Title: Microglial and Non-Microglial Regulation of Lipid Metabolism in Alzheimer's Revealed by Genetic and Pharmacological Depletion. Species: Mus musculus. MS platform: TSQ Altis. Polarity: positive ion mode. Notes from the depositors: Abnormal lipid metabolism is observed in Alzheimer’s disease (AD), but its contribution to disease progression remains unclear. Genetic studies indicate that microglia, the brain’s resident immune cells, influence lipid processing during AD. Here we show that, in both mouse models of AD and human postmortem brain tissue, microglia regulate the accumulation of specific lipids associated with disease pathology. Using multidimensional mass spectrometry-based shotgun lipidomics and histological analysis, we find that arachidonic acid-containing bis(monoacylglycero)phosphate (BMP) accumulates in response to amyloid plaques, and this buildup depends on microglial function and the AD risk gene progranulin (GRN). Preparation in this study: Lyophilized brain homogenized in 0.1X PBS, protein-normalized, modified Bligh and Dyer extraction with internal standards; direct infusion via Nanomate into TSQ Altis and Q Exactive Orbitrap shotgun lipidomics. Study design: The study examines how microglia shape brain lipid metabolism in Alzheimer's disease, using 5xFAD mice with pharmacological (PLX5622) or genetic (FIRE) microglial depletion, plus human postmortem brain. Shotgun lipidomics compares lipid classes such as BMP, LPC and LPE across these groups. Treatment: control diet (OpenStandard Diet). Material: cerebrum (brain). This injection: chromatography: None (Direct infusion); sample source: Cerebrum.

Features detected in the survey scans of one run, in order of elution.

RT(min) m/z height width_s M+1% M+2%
9.15 727.6 2.7e5 167 - -
9.18 391.2 3.7e5 60 - -
9.18 571.4 2.9e5 20 - -
9.18 466.3 2.8e5 60 - -
9.18 728.5 2.8e5 194 - -
9.24 601.3 2.6e5 148 - -
9.24 443.2 2.3e5 60 - -
9.26 689.0 2.8e5 138 - -
9.28 572.6 2.7e5 205 - -
9.33 421.2 1.3e6 60 - -
9.35 425.2 6.8e5 60 - -
9.35 565.3 3.1e5 30 - -
9.35 508.1 2.9e5 13 - -
9.35 718.1 2.2e5 152 - -
9.37 410.2 2.3e5 59 - -
9.39 487.3 3.6e5 16 - -
9.39 574.9 3.3e5 17 - -
9.39 913.8 3.2e5 43 - -
9.39 621.7 2.4e5 12 - -
9.41 350.2 4.0e6 60 - -
9.41 397.2 5.5e5 60 - -
9.41 691.4 2.9e5 168 - -
9.41 629.2 2.8e5 162 - -
9.41 479.2 2.7e5 60 - -
9.41 435.2 2.5e5 60 - -
9.44 366.2 5.2e5 60 - -
9.44 359.1 4.2e5 60 - -
9.44 447.2 3.0e5 60 - -
9.44 598.7 2.5e5 5 - -
9.46 363.2 2.7e6 60 26 -
9.46 417.2 3.7e5 60 - -
9.46 433.2 3.3e5 60 - -
9.46 355.1 2.4e5 60 - -
9.46 721.7 2.4e5 8 - -
9.46 637.0 2.2e5 33 - -
9.50 431.1 2.5e5 60 - -
9.50 672.3 2.3e5 16 - -
9.50 571.2 2.3e5 16 - -
9.54 481.2 3.4e5 60 - -
9.54 463.2 3.3e5 60 - -
9.54 573.6 2.8e5 38 - -
9.54 744.9 2.7e5 13 - -
9.54 718.6 2.6e5 30 - -
9.54 476.9 2.5e5 9 - -
9.54 714.5 2.2e5 192 - -
9.57 491.3 3.3e5 60 - -
9.57 538.1 2.2e5 13 - -
9.59 451.1 3.4e5 60 - -
9.59 453.2 2.9e5 60 49 -
9.59 486.2 2.3e5 60 - -
9.61 465.2 7.1e5 60 - -
9.61 449.2 2.3e5 60 - -
9.63 373.1 3.3e5 60 - -
9.63 507.2 3.0e5 211 - -
9.63 561.2 2.2e5 38 - -
9.65 378.2 4.2e5 60 - -
9.65 419.2 2.9e5 47 - -
9.65 422.2 2.8e5 60 - -
9.65 745.5 2.6e5 183 - -
9.67 437.1 4.4e5 60 - -
9.67 599.2 3.6e5 186 - -
9.70 655.5 2.3e5 187 - -
9.72 376.2 2.6e5 60 - -
9.72 515.2 2.6e5 210 - -
9.72 385.1 2.2e5 60 - -
9.74 829.8 3.0e5 16 - -
9.74 573.9 2.7e5 17 - -
9.74 545.7 2.4e5 145 - -
9.76 403.2 3.4e5 60 - -
9.76 531.3 2.6e5 184 - -
9.76 594.5 2.6e5 196 - -
9.76 721.6 2.3e5 12 - -
9.76 912.5 2.3e5 310 - -
9.76 670.9 2.3e5 27 - -
9.78 593.4 3.7e5 16 - -
9.78 389.1 3.1e5 60 - -
9.78 727.8 2.9e5 20 - -
9.78 353.1 2.5e5 60 - -
9.78 383.1 2.4e5 60 - -
9.78 591.5 2.3e5 188 - -
9.78 489.2 2.2e5 60 - -
9.80 393.1 8.7e5 60 23 -
9.80 432.2 3.4e5 60 - -
9.80 574.6 2.9e5 158 - -
9.80 637.4 2.8e5 184 - -
9.85 750.6 5.0e5 159 - -
9.85 604.5 2.4e5 38 - -
9.87 821.9 3.6e5 13 - -
9.87 731.2 3.3e5 12 - -
9.87 441.2 2.5e5 60 - -
9.87 858.4 2.3e5 36 - -
9.87 896.2 2.2e5 8 - -
9.89 687.7 3.1e5 147 - -
9.89 362.2 2.9e5 60 - -
9.89 477.2 2.9e5 51 - -
9.89 559.9 2.2e5 12 - -
9.91 365.1 1.8e6 60 - -
9.91 717.6 2.4e5 172 - -
9.91 571.6 2.4e5 165 - -
9.91 523.3 2.2e5 181 - -
9.93 459.2 3.4e5 60 - -
9.93 487.3 3.2e5 34 - -
9.93 825.9 3.1e5 149 - -
9.93 609.4 2.5e5 156 - -
9.93 895.5 2.2e5 165 - -
9.93 906.5 2.2e5 340 - -
9.96 351.1 1.0e6 60 19 -
9.96 653.2 3.3e5 136 - -
9.96 688.6 3.2e5 163 - -
9.96 550.9 3.0e5 12 - -
9.96 409.2 3.0e5 60 - -
9.96 648.7 2.6e5 5 - -
9.96 387.0 2.3e5 60 - -
9.98 560.3 3.0e5 190 - -
9.98 369.1 2.8e5 60 - -
10.00 778.6 5.7e5 316 - -
10.00 367.1 3.1e5 60 - -
10.00 357.1 2.7e5 60 - -
10.00 411.2 2.4e5 60 - -
10.02 593.5 3.4e5 126 - -
10.02 869.6 2.8e5 333 - -
12.03 700.3 2.9e5 132 - -
12.03 827.7 2.8e5 129 - -
12.03 543.2 2.3e5 183 - -
12.03 706.3 2.3e5 131 - -
12.04 723.8 1.1e6 123 - -
12.04 687.3 3.0e5 150 - -
12.04 677.2 2.4e5 160 - -
12.06 711.0 5.2e5 141 - -
12.06 914.0 3.3e5 137 - -
12.06 569.4 2.7e5 185 - -
12.06 574.3 2.4e5 12 - -
12.08 647.1 3.7e5 4 - -
12.08 541.4 2.4e5 127 - -
12.08 690.3 2.3e5 164 - -
12.08 595.9 2.3e5 130 - -
12.09 575.2 2.7e5 156 - -
12.09 727.3 2.6e5 4 - -
12.11 545.3 2.7e5 200 - -
12.11 686.9 2.3e5 10 - -
12.13 595.1 3.3e5 137 - -
12.13 663.4 2.4e5 188 - -
12.13 621.0 2.4e5 9 - -
12.14 779.7 5.2e5 10 - -
12.14 647.9 3.2e5 130 - -
12.18 609.1 2.4e5 145 - -
12.19 710.5 6.8e5 9 - -
12.19 822.6 6.0e5 163 - -
12.19 880.6 2.8e5 375 - -
12.19 591.2 2.3e5 12 - -
12.19 936.6 2.3e5 137 - -
12.21 674.9 6.8e5 8 - -
12.21 542.9 2.4e5 15 - -
12.21 633.5 2.4e5 196 - -
12.23 846.3 3.3e5 9 - -
12.23 730.2 2.6e5 15 - -
12.23 619.3 2.3e5 150 - -
12.23 613.3 2.3e5 13 - -
12.23 910.4 2.2e5 15 - -
12.24 605.3 2.4e5 204 - -
12.24 569.1 2.2e5 14 - -
12.24 635.5 2.2e5 28 - -
12.26 750.2 5.2e5 144 - -
12.26 599.1 3.1e5 36 - -
12.26 715.7 2.3e5 14 - -
12.28 750.9 3.1e5 8 - -
12.28 678.3 2.4e5 152 - -
12.31 828.9 3.2e5 147 - -
12.31 541.1 2.9e5 231 - -
12.31 717.7 2.6e5 144 - -
12.31 661.4 2.3e5 217 59 -
12.33 522.3 2.4e5 213 - -
12.33 662.6 2.2e5 346 - -
12.34 777.4 4.1e5 6 - -
12.34 595.1 3.0e5 8 - -
12.34 588.9 2.8e5 7 - -
12.34 688.1 2.6e5 43 - -
12.36 637.3 3.3e5 26 - -
12.36 641.5 2.4e5 44 - -
12.38 653.5 4.9e5 174 - -
12.38 745.5 3.3e5 154 - -
12.38 719.5 2.8e5 207 - -
12.38 718.5 2.4e5 164 - -
12.38 863.8 2.3e5 5 - -
12.41 728.1 2.5e5 14 - -
12.43 913.6 2.9e5 28 - -
12.43 617.1 2.2e5 150 - -
12.44 710.5 7.6e5 29 - -
12.44 567.3 3.3e5 210 - -
12.44 530.3 2.8e5 232 - -
12.44 869.8 2.8e5 13 - -
12.44 639.6 2.4e5 29 - -
12.44 540.7 2.3e5 5 - -
12.46 823.0 3.2e5 11 - -
12.46 531.9 3.1e5 13 - -
12.49 777.9 4.0e5 5 - -
12.49 629.4 2.5e5 209 - -
12.49 941.8 2.3e5 17 73 -
12.49 908.6 2.2e5 29 - -
12.51 587.3 2.4e5 214 - -
